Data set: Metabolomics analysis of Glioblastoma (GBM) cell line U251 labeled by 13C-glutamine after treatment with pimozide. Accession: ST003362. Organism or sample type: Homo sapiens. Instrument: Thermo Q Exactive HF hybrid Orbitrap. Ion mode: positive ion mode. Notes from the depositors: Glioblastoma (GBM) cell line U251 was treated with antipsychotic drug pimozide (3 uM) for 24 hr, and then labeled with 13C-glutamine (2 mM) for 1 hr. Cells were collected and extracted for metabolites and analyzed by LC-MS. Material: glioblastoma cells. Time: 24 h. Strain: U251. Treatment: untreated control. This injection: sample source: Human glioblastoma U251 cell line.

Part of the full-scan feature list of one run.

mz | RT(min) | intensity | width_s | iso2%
229.118 | 1.63 | 1.5e7 | 1 | -
348.069 | 1.63 | 7.7e6 | 1 | -
245.113 | 1.63 | 4.6e6 | 1 | -
277.102 | 1.63 | 4.2e6 | 1 | -
219.133 | 1.63 | 4.1e6 | 1 | -
163.053 | 1.63 | 4.1e6 | 1 | -
686.094 | 1.63 | 2.7e6 | 1 | -
119.083 | 1.63 | 2.2e6 | 1 | -
487.177 | 1.63 | 2.1e6 | 1 | -
176.037 | 1.63 | 2.0e6 | 1 | -
186.112 | 1.63 | 1.6e6 | 1 | -
211.069 | 1.63 | 1.4e6 | 1 | -
167.092 | 1.64 | 2.4e7 | 1 | -
146.092 | 1.64 | 2.1e7 | 1 | 3
157.097 | 1.64 | 2.0e7 | 1 | -
130.086 | 1.64 | 1.7e7 | 1 | -
136.061 | 1.64 | 1.3e7 | 1 | -
244.092 | 1.64 | 1.2e7 | 1 | -
141.065 | 1.64 | 7.0e6 | 1 | -
158.117 | 1.64 | 4.9e6 | 1 | -
130.097 | 1.64 | 3.7e6 | 1 | -
178.086 | 1.64 | 3.7e6 | 1 | -
189.087 | 1.64 | 3.3e6 | 1 | -
79.021 | 1.64 | 2.7e6 | 1 | -
233.113 | 1.64 | 1.9e6 | 1 | -
371.112 | 1.64 | 1.8e6 | 1 | -
203.138 | 1.64 | 1.8e6 | 1 | -
156.101 | 1.64 | 1.8e6 | 1 | -
189.123 | 1.64 | 1.6e6 | 1 | -
164.037 | 1.64 | 1.3e6 | 1 | -
139.050 | 1.64 | 1.3e6 | 1 | -
146.027 | 1.64 | 1.3e8 | 1 | 5
204.123 | 1.64 | 1.2e8 | 1 | 4
112.050 | 1.64 | 1.3e7 | 1 | -
100.021 | 1.64 | 6.9e6 | 1 | -
162.113 | 1.64 | 6.4e6 | 1 | -
224.128 | 1.64 | 3.6e6 | 1 | -
361.182 | 1.64 | 2.4e6 | 1 | -
246.144 | 1.64 | 1.5e6 | 1 | -
150.058 | 1.64 | 1.7e8 | 1 | 5
664.114 | 1.64 | 3.0e7 | 1 | 6
332.561 | 1.64 | 2.3e7 | 1 | -
104.053 | 1.64 | 7.3e6 | 1 | -
168.065 | 1.64 | 4.4e6 | 1 | -
262.175 | 1.64 | 2.0e6 | 1 | -
102.055 | 1.64 | 1.9e6 | 1 | -
329.144 | 1.64 | 1.9e6 | 1 | -
301.168 | 1.64 | 1.5e6 | 1 | -
484.275 | 1.64 | 1.3e6 | 1 | -
256.085 | 1.64 | 1.3e6 | 1 | -
308.090 | 1.64 | 4.2e8 | 1 | 4
313.107 | 1.64 | 1.2e8 | 1 | 4
133.031 | 1.64 | 4.1e7 | 1 | 4
615.172 | 1.64 | 1.2e7 | 1 | 13
620.188 | 1.64 | 6.7e6 | 1 | 13
311.102 | 1.64 | 5.3e6 | 1 | -
179.048 | 1.64 | 2.5e6 | 1 | -
148.042 | 1.65 | 2.2e7 | 1 | -
312.104 | 1.65 | 4.3e6 | 1 | -
88.112 | 1.65 | 6.7e6 | 3 | -
637.154 | 1.65 | 3.7e6 | 1 | 8
242.641 | 1.65 | 2.7e6 | 2 | -
642.170 | 1.65 | 2.4e6 | 1 | -
330.072 | 1.65 | 4.3e7 | 2 | 4
335.089 | 1.65 | 1.2e7 | 2 | 5
346.045 | 1.65 | 4.6e6 | 1 | -
351.062 | 1.65 | 1.2e6 | 1 | -
258.109 | 1.65 | 2.4e6 | 2 | -
184.073 | 1.65 | 1.6e6 | 2 | -
352.053 | 1.65 | 4.1e6 | 2 | -
194.117 | 1.65 | 2.0e6 | 13 | -
122.081 | 1.66 | 3.4e6 | 9 | -
241.079 | 1.66 | 6.7e6 | 1 | -
219.097 | 1.66 | 5.7e6 | 2 | 1
156.138 | 1.66 | 1.6e6 | 17 | -
257.053 | 1.66 | 1.4e6 | 1 | 7
215.125 | 1.66 | 2.0e6 | 2 | -
132.076 | 1.67 | 1.4e7 | 12 | -
102.091 | 1.69 | 2.5e6 | 3 | -
60.056 | 1.69 | 2.1e6 | 23 | -
80.948 | 1.69 | 1.6e6 | 15 | -
123.055 | 1.71 | 9.3e6 | 5 | -
114.091 | 1.72 | 3.7e8 | 3 | -
227.175 | 1.72 | 1.1e7 | 2 | 1
136.073 | 1.72 | 3.4e6 | 3 | -
236.998 | 1.74 | 1.3e6 | 3 | -
100.075 | 1.93 | 1.5e6 | 6 | -
239.148 | 2.01 | 1.2e6 | 4 | -
60.056 | 2.05 | 1.2e6 | 30 | -
195.122 | 2.07 | 3.1e6 | 3 | -
295.287 | 2.10 | 5.7e6 | 4 | -
297.284 | 2.10 | 1.8e6 | 4 | -
72.081 | 2.10 | 1.9e6 | 8 | -
130.159 | 2.11 | 9.9e8 | 6 | -
88.112 | 2.11 | 5.6e6 | 5 | -
88.112 | 2.13 | 4.9e6 | 2 | -
146.092 | 2.15 | 1.3e6 | 17 | -
60.044 | 2.20 | 3.0e6 | 16 | -
149.023 | 2.20 | 2.9e6 | 1 | -
173.078 | 2.20 | 2.7e6 | 1 | -
